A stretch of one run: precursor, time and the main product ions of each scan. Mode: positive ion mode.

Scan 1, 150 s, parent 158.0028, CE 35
+++ > 25 %	107.049 116.997

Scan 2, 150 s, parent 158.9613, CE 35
+ ≤ 5 %	101.025
++ 5–25 %	107.018 115.020 118.010 129.025
+++ > 25 %	97.031 117.041

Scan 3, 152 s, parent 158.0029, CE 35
+++ > 25 %	107.055 117.055

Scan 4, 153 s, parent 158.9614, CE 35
+ ≤ 5 %	100.913
++ 5–25 %	107.119 115.002 118.031 128.980
+++ > 25 %	97.040 117.020

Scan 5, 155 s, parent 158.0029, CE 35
+ ≤ 5 %	95.120 114.064 139.078
++ 5–25 %	115.001 117.989 128.982
+++ > 25 %	96.993 107.029 117.011

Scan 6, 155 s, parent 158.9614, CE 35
+ ≤ 5 %	101.109
++ 5–25 %	107.050 114.967 118.037 129.026
+++ > 25 %	97.029 116.999

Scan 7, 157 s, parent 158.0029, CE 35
+++ > 25 %	107.059 117.051

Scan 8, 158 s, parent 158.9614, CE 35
+ ≤ 5 %	101.056
++ 5–25 %	107.011 115.004 117.996 129.085
+++ > 25 %	97.040 117.064

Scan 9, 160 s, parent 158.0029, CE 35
+++ > 25 %	107.027 117.015

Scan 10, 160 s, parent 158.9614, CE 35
+ ≤ 5 %	101.005
++ 5–25 %	107.046 115.017 118.037 128.972
+++ > 25 %	97.021 117.013

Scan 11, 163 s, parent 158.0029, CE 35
+++ > 25 %	107.019 117.060

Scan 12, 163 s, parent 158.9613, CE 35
+ ≤ 5 %	101.128
++ 5–25 %	107.058 114.954 118.025 129.043
+++ > 25 %	97.033 117.058

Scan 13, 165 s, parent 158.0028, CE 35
+++ > 25 %	107.062 117.049

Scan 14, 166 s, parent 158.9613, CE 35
+ ≤ 5 %	101.135
++ 5–25 %	107.024 114.957 118.025 129.003
+++ > 25 %	97.062 117.038

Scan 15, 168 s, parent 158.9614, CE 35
+ ≤ 5 %	101.094
++ 5–25 %	107.033 115.016 117.000 118.103 129.001
+++ > 25 %	97.043

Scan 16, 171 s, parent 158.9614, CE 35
+ ≤ 5 %	100.946
++ 5–25 %	107.056 114.940 117.969 128.988
+++ > 25 %	97.035 117.076

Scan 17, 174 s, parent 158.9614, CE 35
+ ≤ 5 %	101.005
++ 5–25 %	107.097 115.021 117.050 118.101 128.986
+++ > 25 %	97.026

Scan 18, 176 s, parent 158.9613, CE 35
+ ≤ 5 %	101.016
++ 5–25 %	107.014 115.032 118.086 129.039
+++ > 25 %	97.007 117.025

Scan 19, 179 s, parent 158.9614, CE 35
+ ≤ 5 %	100.974
++ 5–25 %	107.040 115.016 116.988 118.017 128.961
+++ > 25 %	97.023

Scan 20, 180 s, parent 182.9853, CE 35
++ 5–25 %	139.100
+++ > 25 %	141.994

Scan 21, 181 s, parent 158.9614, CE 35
+ ≤ 5 %	101.025 107.112
++ 5–25 %	115.005 117.075 118.042 129.064
+++ > 25 %	97.049

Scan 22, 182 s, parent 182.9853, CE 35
+ ≤ 5 %	159.826
++ 5–25 %	139.087
+++ > 25 %	142.002

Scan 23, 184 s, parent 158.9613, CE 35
+ ≤ 5 %	100.981
++ 5–25 %	107.043 114.991 117.007 118.069 128.971
+++ > 25 %	97.020

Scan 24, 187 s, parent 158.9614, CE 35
+ ≤ 5 %	100.968 107.063
++ 5–25 %	114.941 117.043 118.034 128.967
+++ > 25 %	97.043

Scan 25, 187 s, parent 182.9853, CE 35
++ 5–25 %	139.067
+++ > 25 %	141.991

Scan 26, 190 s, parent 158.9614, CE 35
+ ≤ 5 %	101.065
++ 5–25 %	107.091 115.027 117.019 118.125 128.996
+++ > 25 %	97.009

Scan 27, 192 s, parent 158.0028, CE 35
+++ > 25 %	107.055 117.005

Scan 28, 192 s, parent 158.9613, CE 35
+ ≤ 5 %	101.009
++ 5–25 %	107.002 114.932 117.027 117.975 129.034
+++ > 25 %	97.008

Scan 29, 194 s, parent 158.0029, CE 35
+ ≤ 5 %	95.039 101.116 118.008 128.975 139.084
++ 5–25 %	115.020
+++ > 25 %	97.032 107.089 117.019

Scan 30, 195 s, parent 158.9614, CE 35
+ ≤ 5 %	101.038
++ 5–25 %	107.074 114.964 117.003 117.987 129.015
+++ > 25 %	97.024

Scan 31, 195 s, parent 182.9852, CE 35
+ ≤ 5 %	159.857
++ 5–25 %	139.115
+++ > 25 %	142.000

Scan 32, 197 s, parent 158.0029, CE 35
+++ > 25 %	107.048 117.010

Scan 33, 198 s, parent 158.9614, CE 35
+ ≤ 5 %	107.104
++ 5–25 %	115.077 117.009 118.011 129.045
+++ > 25 %	97.017

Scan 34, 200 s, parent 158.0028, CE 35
+++ > 25 %	107.041 117.042

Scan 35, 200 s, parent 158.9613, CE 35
+ ≤ 5 %	100.959
++ 5–25 %	107.012 114.942 117.073 118.013 129.013
+++ > 25 %	97.038

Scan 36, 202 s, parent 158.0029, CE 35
+++ > 25 %	107.066 117.036

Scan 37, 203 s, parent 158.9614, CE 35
+ ≤ 5 %	100.926
++ 5–25 %	107.085 114.952 117.051 118.018 129.067
+++ > 25 %	97.043

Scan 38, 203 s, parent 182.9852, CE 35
++ 5–25 %	139.047
+++ > 25 %	141.993

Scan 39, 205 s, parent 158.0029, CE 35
+++ > 25 %	107.023 117.007

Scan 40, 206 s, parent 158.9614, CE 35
+ ≤ 5 %	101.013 107.078
++ 5–25 %	114.952 117.007 118.017 129.089
+++ > 25 %	97.039

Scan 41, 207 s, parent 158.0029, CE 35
+ ≤ 5 %	95.008 114.109 129.079 139.017
++ 5–25 %	115.072 118.049
+++ > 25 %	97.043 107.009 117.016

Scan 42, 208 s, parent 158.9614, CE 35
+ ≤ 5 %	100.985
++ 5–25 %	107.061 114.974 117.060 118.008 128.979
+++ > 25 %	97.036

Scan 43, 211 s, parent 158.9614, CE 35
+ ≤ 5 %	100.977
++ 5–25 %	107.108 115.104 117.011 118.137 128.984
+++ > 25 %	97.023

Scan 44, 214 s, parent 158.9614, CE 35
+ ≤ 5 %	100.978 107.025
++ 5–25 %	115.064 117.008 117.966 128.959
+++ > 25 %	97.034

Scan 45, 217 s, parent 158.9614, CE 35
+ ≤ 5 %	101.001 106.980
++ 5–25 %	115.021 117.018 118.035 129.059
+++ > 25 %	97.035

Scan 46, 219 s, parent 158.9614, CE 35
+ ≤ 5 %	101.086 107.095
++ 5–25 %	114.962 116.976 118.061 128.948
+++ > 25 %	97.028

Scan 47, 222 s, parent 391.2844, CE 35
+ ≤ 5 %	260.727 278.221 372.943
++ 5–25 %	259.847
+++ > 25 %	149.063 167.074 278.915

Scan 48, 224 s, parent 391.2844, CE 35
++ 5–25 %	259.881
+++ > 25 %	149.138 166.977 278.922

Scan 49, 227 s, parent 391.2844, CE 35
+ ≤ 5 %	372.978
++ 5–25 %	167.164 259.716
+++ > 25 %	149.065 278.826

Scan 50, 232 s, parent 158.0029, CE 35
+++ > 25 %	107.008 117.026

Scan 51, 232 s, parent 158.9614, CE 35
+ ≤ 5 %	101.042 107.015
++ 5–25 %	115.065 117.025 118.031 129.053
+++ > 25 %	96.984

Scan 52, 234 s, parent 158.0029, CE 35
+++ > 25 %	107.049 117.046

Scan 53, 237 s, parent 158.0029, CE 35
+++ > 25 %	107.040 117.023

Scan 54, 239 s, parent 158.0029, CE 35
+++ > 25 %	107.017 117.026

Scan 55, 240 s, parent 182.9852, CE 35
++ 5–25 %	139.021
+++ > 25 %	142.010

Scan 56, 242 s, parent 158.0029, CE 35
+++ > 25 %	107.027 117.026

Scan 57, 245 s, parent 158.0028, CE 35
+++ > 25 %	107.031 117.024

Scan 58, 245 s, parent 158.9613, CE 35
+ ≤ 5 %	101.053 107.115
++ 5–25 %	115.018 117.017 118.027 129.043
+++ > 25 %	97.040

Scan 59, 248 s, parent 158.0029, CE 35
+++ > 25 %	107.039 117.005

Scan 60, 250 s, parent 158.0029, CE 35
+++ > 25 %	107.017 117.008

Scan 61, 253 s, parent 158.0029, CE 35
+++ > 25 %	107.004 117.004

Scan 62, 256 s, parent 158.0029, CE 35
+++ > 25 %	107.041 117.012

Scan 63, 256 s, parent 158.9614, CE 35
+ ≤ 5 %	101.012 107.074
++ 5–25 %	115.105 117.002 118.005 129.011
+++ > 25 %	97.050

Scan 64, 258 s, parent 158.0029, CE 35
+++ > 25 %	107.013 117.037

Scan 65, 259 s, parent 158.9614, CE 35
+ ≤ 5 %	101.021 107.013
++ 5–25 %	115.003 117.058 117.992 129.011
+++ > 25 %	97.047

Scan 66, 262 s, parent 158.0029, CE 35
+ ≤ 5 %	114.082
+++ > 25 %	107.017 117.035

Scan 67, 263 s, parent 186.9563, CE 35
+ ≤ 5 %	88.079
++ 5–25 %	97.047 128.985 142.938 163.969
+++ > 25 %	115.019 125.021 145.985

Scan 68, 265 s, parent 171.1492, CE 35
+ ≤ 5 %	147.999
++ 5–25 %	57.076 99.075 111.039 113.108 138.853 143.140 156.018
+++ > 25 %	130.108 153.180

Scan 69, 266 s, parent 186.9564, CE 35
+ ≤ 5 %	136.030
++ 5–25 %	97.107 128.943 143.041 163.925
+++ > 25 %	114.988 125.026 145.937

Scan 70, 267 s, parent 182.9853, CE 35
++ 5–25 %	139.024
+++ > 25 %	142.018

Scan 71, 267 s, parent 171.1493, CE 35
+ ≤ 5 %	128.057 154.100
++ 5–25 %	125.010 127.042 129.121 141.055 142.936
+++ > 25 %	130.022 135.132 153.055

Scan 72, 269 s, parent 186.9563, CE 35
++ 5–25 %	97.059 125.037 129.039 142.932 164.006
+++ > 25 %	115.013 145.957

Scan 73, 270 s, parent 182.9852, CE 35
+ ≤ 5 %	139.060 165.105
+++ > 25 %	141.989

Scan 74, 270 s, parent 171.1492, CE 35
+ ≤ 5 %	147.195 156.031
++ 5–25 %	111.135 115.068 127.109 135.180 143.063 148.139
+++ > 25 %	130.136 153.145

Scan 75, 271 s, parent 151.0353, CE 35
++ 5–25 %	111.067 127.933
+++ > 25 %	110.030

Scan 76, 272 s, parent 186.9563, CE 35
++ 5–25 %	96.991 99.086 125.068 128.101 129.071 131.156 142.956 163.871
+++ > 25 %	114.963 145.927

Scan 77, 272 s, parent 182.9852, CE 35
+ ≤ 5 %	155.044
++ 5–25 %	139.132
+++ > 25 %	142.005

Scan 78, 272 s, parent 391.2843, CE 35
+ ≤ 5 %	260.709 345.091 372.784
++ 5–25 %	260.020
+++ > 25 %	149.072 167.063 278.895

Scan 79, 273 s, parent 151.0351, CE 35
++ 5–25 %	111.062 127.922
+++ > 25 %	110.088

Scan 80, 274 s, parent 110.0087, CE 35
++ 5–25 %	69.077
+++ > 25 %	66.086 82.107

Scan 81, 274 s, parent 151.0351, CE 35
+ ≤ 5 %	109.033 131.907
++ 5–25 %	130.024
+++ > 25 %	112.029

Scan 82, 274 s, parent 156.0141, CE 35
++ 5–25 %	127.916
+++ > 25 %	110.043

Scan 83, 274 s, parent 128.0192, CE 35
++ 5–25 %	84.121 100.084
+++ > 25 %	110.047

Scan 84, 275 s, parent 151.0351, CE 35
+ ≤ 5 %	127.924
++ 5–25 %	111.083
+++ > 25 %	110.078

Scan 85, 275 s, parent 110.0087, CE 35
+ ≤ 5 %	99.992
++ 5–25 %	97.892
+++ > 25 %	69.100 82.090

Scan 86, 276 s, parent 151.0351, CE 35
+ ≤ 5 %	109.064 110.091 131.963
++ 5–25 %	129.975
+++ > 25 %	112.098

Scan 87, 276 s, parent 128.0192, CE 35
+ ≤ 5 %	100.063
++ 5–25 %	84.080
+++ > 25 %	110.051

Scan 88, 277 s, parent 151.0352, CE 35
++ 5–25 %	111.102 128.024
+++ > 25 %	110.076

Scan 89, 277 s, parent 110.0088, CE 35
+ ≤ 5 %	100.120
+++ > 25 %	69.054 82.043

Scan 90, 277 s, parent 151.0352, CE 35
+ ≤ 5 %	109.047 110.139 131.945
++ 5–25 %	129.946
+++ > 25 %	112.076

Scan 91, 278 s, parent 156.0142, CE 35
++ 5–25 %	127.917
+++ > 25 %	110.049

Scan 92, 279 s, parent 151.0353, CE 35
++ 5–25 %	111.067 127.921
+++ > 25 %	110.045

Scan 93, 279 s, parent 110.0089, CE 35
++ 5–25 %	69.061
+++ > 25 %	66.069 82.090

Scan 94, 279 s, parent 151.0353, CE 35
+ ≤ 5 %	132.029
++ 5–25 %	109.048 111.102 129.964
+++ > 25 %	112.073

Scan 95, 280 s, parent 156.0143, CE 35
++ 5–25 %	127.987
+++ > 25 %	110.073

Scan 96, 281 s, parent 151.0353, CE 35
+ ≤ 5 %	106.056
++ 5–25 %	127.943
+++ > 25 %	110.043

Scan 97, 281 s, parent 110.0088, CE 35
++ 5–25 %	69.071
+++ > 25 %	66.095 82.102

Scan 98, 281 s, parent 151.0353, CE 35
+ ≤ 5 %	132.006 141.029
++ 5–25 %	109.060 130.119
+++ > 25 %	112.081

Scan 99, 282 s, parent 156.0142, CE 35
++ 5–25 %	127.948
+++ > 25 %	110.053

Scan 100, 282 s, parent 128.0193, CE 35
++ 5–25 %	84.075 100.099
+++ > 25 %	110.053

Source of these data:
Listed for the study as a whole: Physcomitrium patens, blank sample
Instrument: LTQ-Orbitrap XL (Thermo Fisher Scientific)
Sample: tissue: gametophore; strain: Gransden; organism: Physcomitrium patens; treatment: control
Study: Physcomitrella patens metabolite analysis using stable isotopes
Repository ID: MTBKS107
